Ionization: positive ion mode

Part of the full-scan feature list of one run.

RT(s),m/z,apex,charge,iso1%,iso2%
48,122.922,1.1e3,-,-,-
48,458.756,1.0e3,-,-,-
48,124.924,2.1e2,-,-,-
48,208.972,5.5e2,-,-,-
48,418.944,3.3e2,-,-,-
48,334.986,3.0e2,-,-,-
49,251.026,1.6e3,-,-,-
49,181.960,8.1e2,-,-,-
49,114.894,2.0e2,-,-,-
49,210.971,1.8e2,-,-,-
49,213.072,1.1e3,-,-,-
49,224.985,2.8e2,-,-,-
49,222.029,1.9e2,-,-,-
50,176.122,3.5e2,-,-,-
50,174.894,2.1e2,-,-,-
50,184.074,1.7e2,-,-,-
50,139.916,1.5e2,-,-,-
51,104.099,6.6e2,-,-,-
51,258.107,2.4e2,-,-,-
51,104.356,1.5e2,-,-,-
51,147.075,5.1e2,-,-,-
52,214.059,1.5e2,-,-,-
52,219.024,3.1e2,-,-,-
52,159.076,1.8e2,-,-,-
53,455.102,9.0e2,1,18,15
55,608.159,8.0e2,-,-,-
55,531.057,4.8e2,-,-,-
55,620.220,4.3e2,-,-,-
55,490.161,2.2e2,-,-,-
56,280.079,1.9e3,1,14,-
56,298.090,1.0e3,1,14,-
56,116.061,9.8e2,-,-,-
56,103.021,2.4e2,-,-,-
56,695.064,2.1e2,-,-,-
56,325.105,1.9e2,-,-,-
56,741.049,1.7e2,-,-,-
56,722.108,1.6e2,-,-,-
56,344.075,1.2e3,-,-,-
56,136.042,7.3e2,-,-,-
56,318.035,4.6e2,1,14,16
56,118.032,4.3e2,-,-,-
56,461.982,4.2e2,-,-,-
56,774.064,2.1e2,-,-,-
56,804.089,2.0e2,-,-,-
56,378.044,1.9e2,-,-,-
56,1041.122,1.8e2,-,-,-
56,767.087,1.8e2,-,-,-
56,124.040,1.5e2,-,-,-
57,543.115,5.8e2,-,-,-
57,383.067,3.2e2,-,-,-
57,664.097,2.5e2,-,-,-
57,384.041,1.9e2,-,-,-
57,336.047,1.6e2,-,-,-
57,499.937,1.8e2,-,-,-
58,453.951,2.9e2,1,19,29
58,263.012,5.4e2,1,9,11
77,182.028,6.9e2,-,-,-
77,344.075,6.2e2,-,-,-
77,382.029,3.3e2,1,14,16
77,477.946,2.4e2,-,-,-
77,899.951,2.0e2,-,-,-
77,396.986,1.8e2,1,37,-
77,118.031,1.8e2,1,7,-
77,767.090,1.7e2,-,-,-
78,118.085,2.3e2,-,-,-
79,130.085,1.5e2,-,-,-
80,124.039,1.7e2,-,-,-
84,277.028,1.5e2,-,-,-
87,308.070,2.0e3,-,-,-
87,179.047,3.4e2,1,11,8
87,310.084,3.2e2,1,15,-
88,309.090,5.8e2,-,-,-
89,664.094,1.9e2,1,21,-
90,482.094,2.6e2,1,22,16
98,326.963,2.4e2,-,-,-
99,211.962,2.1e2,1,13,19
99,228.966,1.5e2,-,-,-
110,332.125,6.8e2,1,22,-
112,613.141,5.6e2,1,28,19
112,484.103,3.1e2,1,19,17
112,182.082,1.8e2,-,-,-
113,307.071,8.0e2,2,33,-
113,308.079,2.6e2,-,-,-
113,182.079,2.0e2,-,-,-
118,132.100,3.3e2,-,-,-
119,121.063,2.4e2,-,-,-
122,147.040,7.5e2,-,-,-
122,164.074,2.9e2,-,-,-
122,116.070,1.7e2,-,-,-
123,132.100,3.0e2,1,14,-
131,124.038,4.0e2,-,-,-
138,538.112,7.8e2,1,27,-
141,146.060,1.5e2,-,-,-
143,227.073,2.0e2,-,-,-
144,209.041,3.9e2,-,-,-
144,180.065,2.5e2,-,-,-
145,210.072,6.5e2,-,-,-
145,164.070,2.1e2,-,-,-
145,192.063,1.5e2,-,-,-
151,118.032,1.5e2,-,-,-
152,310.071,4.3e2,1,24,14
152,328.082,2.5e2,1,17,15
152,461.953,2.5e2,-,-,-
152,380.992,2.0e2,-,-,-
152,166.035,2.0e2,1,5,-
152,431.991,1.6e2,-,-,-
153,241.052,1.4e2,1,18,-
153,120.078,4.7e2,-,-,-
158,384.110,1.9e2,-,-,-
158,369.991,1.5e2,-,-,-
162,220.116,2.6e2,-,-,-
164,125.022,3.3e2,-,-,-
169,238.091,1.7e2,-,-,-
169,400.136,1.6e2,-,-,-
169,188.111,1.7e2,1,15,-
174,192.140,2.0e2,-,-,-
185,158.962,1.9e2,-,-,-
187,392.139,3.7e2,1,16,10
193,191.032,3.5e2,-,-,-
193,188.067,5.4e2,-,-,-
193,205.095,2.7e2,1,16,-
199,502.974,3.3e2,-,-,-
199,422.011,2.3e2,1,40,-
199,208.061,3.0e2,-,-,-
200,252.102,1.7e3,-,-,-
200,369.101,1.4e3,1,22,9
200,862.192,1.3e3,1,41,31
200,498.156,4.9e2,1,30,-
200,130.063,4.7e2,1,14,-
200,254.105,2.7e2,-,-,-
200,818.147,2.2e2,1,71,-
200,184.116,1.6e2,-,-,-
200,414.146,2.4e3,-,-,-
200,415.157,6.2e2,-,-,-
200,253.111,3.8e2,-,-,-
200,416.153,3.8e2,-,-,-
200,907.242,3.8e2,1,39,39
200,381.133,3.4e2,1,18,-
200,494.105,3.1e2,1,23,-
200,942.142,1.9e2,1,46,-
200,548.019,1.9e2,-,-,-
201,202.121,6.5e2,-,-,-
205,207.061,2.8e2,-,-,-
210,249.085,2.5e2,1,24,10
212,369.109,1.6e2,-,-,-
217,277.162,2.8e2,-,-,-
221,369.109,2.3e2,1,25,-
224,741.198,1.6e3,1,39,12
224,595.146,4.1e2,1,29,-
224,433.101,2.8e2,1,27,6
224,440.138,1.6e2,-,-,-
229,440.029,3.4e2,-,-,-
229,387.119,2.3e2,-,-,-
229,411.078,2.0e2,1,15,11
229,225.069,1.2e3,-,-,-
229,664.085,4.5e2,-,-,-
229,635.134,3.7e2,-,-,-
229,208.070,3.7e2,-,-,-
229,665.092,3.4e2,1,39,29
229,827.139,3.2e2,-,-,-
229,607.124,3.0e2,1,56,-
229,386.110,3.0e2,-,-,-
229,795.202,2.9e2,1,40,30
229,790.245,2.9e2,1,38,-
229,441.037,2.7e2,1,24,-
229,226.079,2.3e2,-,-,-
229,224.066,1.8e2,-,-,-
229,826.130,1.8e2,-,-,-
229,425.075,1.8e2,-,-,-
229,409.102,1.5e2,1,21,-
229,487.040,1.5e2,-,-,-
230,386.112,2.9e2,-,-,-
231,919.085,2.0e2,1,46,-
231,399.110,9.2e2,1,23,-
232,160.074,4.1e2,1,19,-
232,532.982,2.0e2,-,-,-
232,595.148,1.5e2,-,-,-
234,193.123,2.9e2,-,-,-
237,207.061,6.9e2,-,-,-
238,404.146,5.9e2,-,-,-
238,611.143,5.7e2,1,29,8
238,225.073,4.0e2,-,-,-
238,440.031,2.2e2,-,-,-
238,441.036,1.8e2,1,23,-
238,425.075,1.6e2,-,-,-
241,207.136,3.0e2,-,-,-
244,492.139,2.4e2,1,25,-
249,1343.302,1.7e3,1,69,30
251,193.049,1.5e2,1,10,-
251,113.964,1.6e2,-,-,-
255,595.145,2.8e3,1,30,9
255,433.101,4.1e2,1,25,-
255,162.053,2.3e2,-,-,-
258,449.095,1.7e2,-,-,-
260,236.178,5.6e2,-,-,-
262,575.158,1.4e2,-,-,-
266,399.113,1.9e2,-,-,-
267,160.076,2.9e2,1,13,-
267,237.067,2.1e2,-,-,-
273,207.136,2.8e2,1,15,-
